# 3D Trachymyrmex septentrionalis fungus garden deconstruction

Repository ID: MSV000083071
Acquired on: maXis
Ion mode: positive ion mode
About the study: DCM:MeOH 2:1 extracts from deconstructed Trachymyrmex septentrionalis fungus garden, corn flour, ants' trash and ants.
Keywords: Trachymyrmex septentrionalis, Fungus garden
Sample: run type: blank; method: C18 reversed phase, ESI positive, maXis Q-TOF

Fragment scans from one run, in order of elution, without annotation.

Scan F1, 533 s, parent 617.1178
1) 223.0611 [70]
2) 225.0417 [141]
3) 227.0398 [59]
4) 299.0621 [155]
5) 300.0632 [61]
6) 301.0593 [199]
7) 355.0733 [55]
8) 356.0713 [70]
9) 357.0758 [55]
10) 358.0637 [72]
11) 455.9889 [70]
12) 540.0052 [169]
13) 615.4383 [54]
14) 617.1194 [1000]

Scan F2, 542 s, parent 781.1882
1) 167.0572 [77]
2) 184.0737 [433]
3) 207.9978 [78]
4) 223.0630 [95]
5) 299.0618 [135]
6) 300.0628 [74]
7) 301.0605 [73]
8) 355.0691 [164]
9) 356.0683 [124]
10) 357.0664 [147]
11) 359.0270 [96]
12) 360.0292 [59]
13) 361.0267 [68]
14) 781.1873 [1000]

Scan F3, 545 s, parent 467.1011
1) 97.1014 [39]
2) 175.1451 [33]
3) 195.0283 [30]
4) 284.3246 [33]
5) 293.1339 [29]
6) 300.3279 [33]
7) 309.1330 [31]
8) 310.3156 [41]
9) 329.3623 [31]
10) 341.2580 [32]
11) 356.3847 [82]
12) 464.5522 [41]
13) 465.5253 [36]
14) 467.0995 [1000]

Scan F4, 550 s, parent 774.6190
1) 184.0752 [140]
2) 185.0748 [61]
3) 224.0637 [34]
4) 239.0941 [42]
5) 299.0602 [62]
6) 355.0687 [113]
7) 357.0639 [28]
8) 359.0243 [75]
9) 475.3831 [28]
10) 706.6313 [1000]
11) 707.6329 [408]
12) 728.6252 [55]
13) 771.6154 [74]
14) 772.6113 [92]

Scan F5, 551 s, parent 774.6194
1) 134.1024 [34]
2) 184.0735 [91]
3) 185.0788 [44]
4) 223.0651 [40]
5) 299.0651 [48]
6) 355.0728 [70]
7) 359.0286 [59]
8) 371.1020 [38]
9) 706.6299 [1000]
10) 707.6390 [483]
11) 708.6365 [188]
12) 728.6141 [114]
13) 729.6089 [39]
14) 771.6201 [35]

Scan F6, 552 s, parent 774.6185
1) 167.0515 [40]
2) 184.0736 [118]
3) 299.0703 [78]
4) 344.9702 [39]
5) 355.0663 [59]
6) 356.0720 [41]
7) 359.0221 [72]
8) 362.2593 [42]
9) 706.5492 [47]
10) 706.6305 [1000]
11) 707.6357 [460]
12) 708.6417 [192]
13) 728.6057 [52]
14) 729.6223 [47]

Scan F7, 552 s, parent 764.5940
1) 101.0630 [53]
2) 140.9690 [61]
3) 147.1130 [54]
4) 148.9933 [60]
5) 184.0759 [63]
6) 185.0764 [73]
7) 185.9831 [63]
8) 194.1891 [54]
9) 239.2384 [53]
10) 492.3113 [64]
11) 576.5057 [82]
12) 706.6314 [1000]
13) 707.6334 [504]
14) 708.6485 [174]

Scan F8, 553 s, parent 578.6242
1) 95.0893 [96]
2) 109.1028 [60]
3) 123.1154 [58]
4) 176.1555 [60]
5) 267.2657 [148]
6) 268.3025 [100]
7) 280.2578 [66]
8) 281.2984 [66]
9) 282.2775 [66]
10) 296.2984 [63]
11) 324.3740 [52]
12) 326.3327 [60]
13) 576.6410 [122]
14) 578.6251 [1000]

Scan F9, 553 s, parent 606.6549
1) 267.2663 [32]
2) 296.3379 [36]
3) 300.3272 [31]
4) 323.3356 [53]
5) 324.3313 [24]
6) 352.3842 [67]
7) 356.3825 [21]
8) 520.5850 [20]
9) 559.4888 [32]
10) 590.6578 [29]
11) 604.5288 [24]
12) 604.6226 [36]
13) 604.6796 [35]
14) 606.6548 [1000]

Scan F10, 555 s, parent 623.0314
1) 289.9453 [97]
2) 331.9555 [125]
3) 351.9594 [142]
4) 393.9721 [225]
5) 413.9756 [199]
6) 415.9694 [165]
7) 455.9867 [205]
8) 475.9928 [282]
9) 477.9895 [398]
10) 540.0055 [1000]
11) 541.0084 [125]
12) 558.0170 [291]
13) 620.7065 [157]
14) 623.0313 [775]

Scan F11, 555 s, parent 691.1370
1) 223.0628 [93]
2) 224.0652 [57]
3) 225.0457 [39]
4) 227.0398 [52]
5) 299.0615 [71]
6) 300.0605 [45]
7) 301.0589 [79]
8) 302.0588 [29]
9) 355.0692 [62]
10) 356.0717 [40]
11) 357.0678 [73]
12) 358.0668 [32]
13) 371.1019 [25]
14) 691.1373 [1000]

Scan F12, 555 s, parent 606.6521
1) 111.1169 [29]
2) 267.2735 [45]
3) 282.3216 [29]
4) 284.2966 [28]
5) 284.3280 [34]
6) 296.3276 [67]
7) 323.3308 [56]
8) 324.3343 [42]
9) 326.3743 [30]
10) 340.3982 [24]
11) 352.3953 [33]
12) 353.4035 [27]
13) 604.6320 [37]
14) 606.6546 [1000]
